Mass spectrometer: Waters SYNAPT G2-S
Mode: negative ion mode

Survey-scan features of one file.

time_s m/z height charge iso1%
151 670.804 2.9e2 - -
151 738.794 2.4e2 - -
151 482.816 2.2e2 - -
151 225.869 2.1e2 - -
151 300.901 2.1e2 - -
151 646.854 1.3e2 - -
152 650.865 5.5e2 - -
152 394.894 4.3e2 - -
152 702.782 3.4e2 - -
152 398.902 3.0e2 - -
152 390.894 3.0e2 - -
152 396.888 2.6e2 - -
152 284.267 2.1e2 - -
152 180.912 1.7e2 - -
152 662.836 1.6e2 - -
153 322.907 4.2e2 - -
153 385.872 3.6e2 - -
153 208.961 3.6e2 - -
153 648.826 3.0e2 - -
153 365.888 2.7e2 - -
153 520.846 1.8e2 - -
154 526.864 2.5e2 - -
154 311.934 2.1e2 - -
154 276.948 1.9e2 - -
154 610.806 1.7e2 - -
156 146.939 4.1e2 - -
156 576.862 3.4e2 - -
156 214.913 2.3e2 - -
156 431.836 1.9e2 - -
156 446.869 1.8e2 - -
157 352.919 4.1e2 - -
157 290.891 4.1e2 - -
157 618.824 4.0e2 - -
157 161.894 2.6e2 - -
157 618.792 2.5e2 - -
157 512.788 1.6e2 - -
158 664.796 2.9e2 - -
158 462.876 2.8e2 - -
158 465.846 2.4e2 - -
158 322.854 2.4e2 - -
158 196.904 2.0e2 - -
158 195.905 2.0e2 - -
158 594.849 1.8e2 - -
158 118.966 1.8e2 - -
158 530.863 1.8e2 - -
158 763.752 1.7e2 - -
158 515.894 1.7e2 - -
159 512.856 4.6e2 - -
159 329.874 3.9e2 - -
159 162.967 2.7e2 - -
159 439.822 2.5e2 - -
159 738.803 2.3e2 - -
159 456.859 1.6e2 - -
160 240.928 3.8e2 - -
160 559.790 3.2e2 - -
160 565.805 3.0e2 - -
160 648.759 2.1e2 - -
160 330.840 2.0e2 - -
160 243.949 1.9e2 - -
161 388.838 3.3e2 - -
161 582.777 2.8e2 - -
161 379.855 2.2e2 - -
161 508.841 1.9e2 - -
162 274.883 3.4e2 - -
162 86.977 2.4e2 - -
163 300.903 4.1e2 - -
163 686.814 2.9e2 - -
163 358.935 2.4e2 - -
163 676.826 1.6e2 - -
164 452.879 2.4e2 - -
164 497.820 2.3e2 - -
164 145.931 2.1e2 - -
164 592.827 1.7e2 - -
165 341.865 3.7e2 - -
165 644.849 3.2e2 - -
165 250.964 2.9e2 - -
165 245.895 2.4e2 - -
165 323.220 2.3e2 - -
165 318.952 2.2e2 - -
165 678.795 2.2e2 - -
165 786.734 1.9e2 - -
167 618.828 3.6e2 - -
167 507.803 3.5e2 - -
167 660.866 3.3e2 - -
167 597.779 2.8e2 - -
167 634.804 2.8e2 - -
167 522.914 2.3e2 - -
167 520.866 2.3e2 - -
167 792.857 2.1e2 - -
167 694.758 1.9e2 - -
167 702.772 1.8e2 - -
168 580.840 3.9e2 - -
168 184.950 3.1e2 - -
168 489.803 2.8e2 - -
168 670.806 2.8e2 - -
168 754.802 2.2e2 - -
168 132.906 2.1e2 - -
168 754.763 2.0e2 - -
168 236.870 1.9e2 - -
168 448.842 1.8e2 - -
